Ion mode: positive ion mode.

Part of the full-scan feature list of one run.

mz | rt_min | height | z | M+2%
142.972 | 5.79 | 6.1e0 | - | -
467.046 | 5.80 | 6.9e0 | - | -
171.989 | 5.81 | 2.0e1 | - | -
154.994 | 5.81 | 1.3e1 | - | -
169.983 | 5.82 | 1.5e1 | - | -
407.164 | 5.83 | 8.1e0 | - | -
159.963 | 5.83 | 1.3e1 | - | -
102.013 | 5.86 | 1.6e1 | - | -
114.973 | 5.86 | 1.0e1 | - | -
1048.520 | 5.87 | 2.1e1 | - | -
158.003 | 5.88 | 2.4e1 | - | -
149.956 | 5.89 | 1.0e1 | - | -
208.944 | 5.89 | 6.1e0 | - | -
111.982 | 5.89 | 2.6e1 | - | -
241.881 | 5.89 | 1.2e1 | - | -
159.969 | 5.91 | 1.4e1 | - | -
139.039 | 5.92 | 3.0e1 | - | -
112.961 | 5.92 | 1.7e1 | - | -
771.217 | 5.92 | 6.1e0 | - | -
115.966 | 5.93 | 2.1e1 | - | -
121.030 | 5.93 | 1.7e1 | - | -
131.971 | 5.94 | 7.1e0 | - | -
311.124 | 5.94 | 1.2e1 | - | -
130.008 | 5.95 | 1.5e1 | - | -
110.018 | 5.96 | 2.4e1 | - | -
689.192 | 5.96 | 1.3e1 | - | -
184.983 | 5.96 | 1.1e1 | - | -
1292.518 | 5.96 | 7.1e0 | - | -
186.954 | 5.99 | 4.3e1 | - | -
100.511 | 5.99 | 1.3e1 | - | -
114.973 | 6.00 | 1.9e1 | - | -
100.508 | 6.00 | 1.9e1 | - | -
193.115 | 6.00 | 7.4e0 | - | -
113.017 | 6.00 | 6.1e0 | - | -
169.976 | 6.02 | 1.7e1 | - | -
143.041 | 6.02 | 7.1e0 | - | -
111.982 | 6.03 | 2.7e1 | - | -
182.974 | 6.03 | 1.6e1 | - | -
186.961 | 6.05 | 5.0e1 | - | -
112.958 | 6.05 | 1.4e1 | - | -
158.000 | 6.07 | 3.4e1 | - | -
1461.509 | 6.08 | 2.1e1 | - | -
661.198 | 6.08 | 1.1e1 | - | -
776.195 | 6.09 | 1.0e1 | - | -
659.194 | 6.10 | 4.6e1 | - | -
671.192 | 6.11 | 2.2e1 | - | -
111.985 | 6.11 | 2.0e1 | - | -
671.203 | 6.11 | 2.2e1 | - | -
493.140 | 6.11 | 6.1e0 | - | -
158.004 | 6.13 | 2.6e1 | - | -
100.512 | 6.13 | 1.3e1 | - | -
115.965 | 6.14 | 1.9e1 | - | -
1429.217 | 6.15 | 6.1e0 | - | -
102.016 | 6.16 | 1.0e1 | - | -
115.960 | 6.17 | 1.3e1 | - | -
112.961 | 6.17 | 1.2e1 | - | -
100.510 | 6.22 | 2.2e1 | - | -
114.975 | 6.22 | 1.3e1 | - | -
156.972 | 6.22 | 1.2e1 | - | -
143.963 | 6.22 | 1.2e1 | - | -
236.937 | 6.22 | 1.0e1 | - | -
141.962 | 6.23 | 4.9e1 | - | -
796.271 | 6.23 | 7.1e0 | - | -
102.093 | 6.23 | 6.1e0 | - | -
111.522 | 6.24 | 9.1e0 | - | -
111.982 | 6.25 | 2.4e1 | - | -
659.208 | 6.25 | 1.7e1 | - | -
158.003 | 6.26 | 2.9e1 | - | -
227.027 | 6.26 | 1.9e1 | - | -
143.958 | 6.27 | 1.1e1 | - | -
117.964 | 6.27 | 9.0e0 | - | -
100.506 | 6.27 | 1.5e1 | - | -
236.941 | 6.27 | 1.3e1 | - | -
115.078 | 6.27 | 1.2e1 | - | -
241.884 | 6.27 | 1.0e1 | - | -
143.040 | 6.27 | 7.6e0 | - | -
112.957 | 6.30 | 1.3e1 | - | -
143.970 | 6.30 | 6.8e0 | - | -
179.147 | 6.32 | 3.0e1 | - | -
110.018 | 6.32 | 2.5e1 | - | -
481.313 | 6.33 | 3.4e1 | - | -
613.150 | 6.33 | 1.9e1 | - | -
714.281 | 6.33 | 1.7e1 | - | -
114.972 | 6.33 | 1.4e1 | - | -
158.004 | 6.35 | 3.1e1 | - | -
102.016 | 6.35 | 1.6e1 | - | -
670.172 | 6.35 | 1.5e1 | - | -
100.508 | 6.37 | 2.1e1 | - | -
112.016 | 6.38 | 3.1e1 | - | -
115.968 | 6.38 | 2.0e1 | - | -
171.993 | 6.38 | 1.6e1 | - | -
112.957 | 6.38 | 1.5e1 | - | -
760.199 | 6.40 | 1.4e1 | - | -
255.213 | 6.41 | 2.9e1 | - | -
177.055 | 6.41 | 2.8e1 | - | -
102.009 | 6.41 | 1.4e1 | - | -
824.301 | 6.42 | 4.2e1 | - | -
208.940 | 6.44 | 6.4e0 | - | -
159.968 | 6.45 | 1.1e1 | - | -
749.221 | 6.47 | 8.1e0 | - | -
729.194 | 6.48 | 3.7e1 | - | -
156.972 | 6.48 | 1.8e1 | - | -
420.090 | 6.49 | 1.2e1 | - | -
166.087 | 6.49 | 1.1e1 | - | -
112.954 | 6.49 | 8.1e0 | - | -
100.012 | 6.49 | 7.1e0 | - | -
115.964 | 6.49 | 1.9e1 | - | -
111.518 | 6.49 | 1.5e1 | - | -
114.969 | 6.51 | 2.4e1 | - | -
171.994 | 6.52 | 2.0e1 | - | -
130.011 | 6.52 | 1.8e1 | - | -
130.008 | 6.55 | 2.0e1 | - | -
112.959 | 6.56 | 1.3e1 | - | -
182.958 | 6.58 | 7.0e0 | - | -
165.985 | 6.58 | 6.1e0 | - | -
158.002 | 6.60 | 2.3e1 | - | -
800.280 | 6.62 | 2.2e1 | - | -
156.965 | 6.62 | 9.1e0 | - | -
301.249 | 6.62 | 9.1e0 | - | -
567.313 | 6.63 | 2.1e1 | - | -
159.967 | 6.63 | 1.9e1 | - | -
102.017 | 6.63 | 1.5e1 | - | -
182.965 | 6.63 | 1.3e1 | - | -
131.975 | 6.63 | 7.1e0 | - | -
149.956 | 6.64 | 6.1e0 | - | -
141.959 | 6.65 | 4.6e1 | - | -
176.972 | 6.65 | 7.1e0 | - | -
114.970 | 6.66 | 1.2e1 | - | -
111.517 | 6.66 | 7.1e0 | - | -
158.002 | 6.66 | 2.8e1 | - | -
117.957 | 6.68 | 6.4e0 | - | -
154.992 | 6.69 | 1.7e1 | - | -
130.013 | 6.70 | 1.4e1 | - | -
127.967 | 6.70 | 7.1e0 | - | -
241.881 | 6.71 | 1.7e1 | - | -
117.932 | 6.74 | 7.2e0 | - | -
159.113 | 6.75 | 9.1e0 | - | -
140.960 | 6.75 | 6.1e0 | - | -
115.967 | 6.76 | 2.1e1 | - | -
100.510 | 6.76 | 1.5e1 | - | -
113.013 | 6.77 | 9.1e0 | - | -
140.990 | 6.77 | 6.5e0 | - | -
124.961 | 6.78 | 7.1e0 | - | -
114.972 | 6.79 | 1.3e1 | - | -
149.952 | 6.79 | 8.1e0 | - | -
100.012 | 6.79 | 7.1e0 | - | -
643.173 | 6.79 | 6.1e0 | - | -
141.962 | 6.80 | 4.4e1 | - | -
112.959 | 6.80 | 1.5e1 | - | -
111.982 | 6.81 | 3.1e1 | - | -
110.020 | 6.81 | 2.6e1 | - | -
102.017 | 6.81 | 1.7e1 | - | -
139.986 | 6.81 | 1.7e1 | - | -
159.969 | 6.81 | 1.7e1 | - | -
186.962 | 6.86 | 4.6e1 | - | -
154.991 | 6.86 | 1.5e1 | - | -
169.980 | 6.87 | 2.1e1 | - | -
100.511 | 6.88 | 1.6e1 | - | -
102.013 | 6.88 | 1.2e1 | - | -
158.004 | 6.88 | 3.1e1 | - | -
156.969 | 6.88 | 1.7e1 | - | -
149.956 | 6.88 | 6.9e0 | - | -
149.023 | 6.89 | 8.1e0 | - | -
112.963 | 6.90 | 1.6e1 | - | -
114.970 | 6.90 | 1.4e1 | - | -
100.508 | 6.91 | 1.8e1 | - | -
171.994 | 6.92 | 2.0e1 | - | -
137.991 | 6.92 | 8.1e0 | - | -
113.020 | 6.93 | 8.1e0 | - | -
112.958 | 6.93 | 1.7e1 | - | -
140.998 | 6.93 | 7.1e0 | - | -
274.866 | 6.93 | 5.9e0 | - | -
141.958 | 6.94 | 4.7e1 | - | -
156.965 | 6.95 | 1.2e1 | - | -
115.972 | 6.96 | 1.8e1 | - | -
139.987 | 6.96 | 1.7e1 | - | -
145.931 | 6.96 | 1.4e1 | - | -
139.026 | 6.97 | 6.8e0 | - | -
111.519 | 6.98 | 1.2e1 | - | -
112.965 | 6.99 | 1.4e1 | - | -
159.970 | 7.00 | 1.0e1 | - | -
601.304 | 7.00 | 7.1e0 | - | -
130.007 | 7.02 | 2.1e1 | - | -
117.932 | 7.02 | 6.1e0 | - | -
171.996 | 7.03 | 1.5e1 | - | -
147.959 | 7.03 | 6.1e0 | - | -
111.987 | 7.04 | 2.7e1 | - | -
497.143 | 7.05 | 4.1e1 | - | -
115.967 | 7.05 | 1.8e1 | - | -
176.974 | 7.05 | 8.1e0 | - | -
509.141 | 7.06 | 9.1e0 | - | -
601.315 | 7.07 | 1.8e1 | - | -
143.959 | 7.07 | 1.1e1 | - | -
112.016 | 7.08 | 3.9e1 | - | -
112.514 | 7.08 | 8.1e0 | - | -
110.018 | 7.09 | 2.9e1 | - | -
158.007 | 7.11 | 2.3e1 | - | -
100.012 | 7.12 | 6.1e0 | - | -
236.943 | 7.13 | 7.1e0 | - | -
111.982 | 7.14 | 2.5e1 | - | -
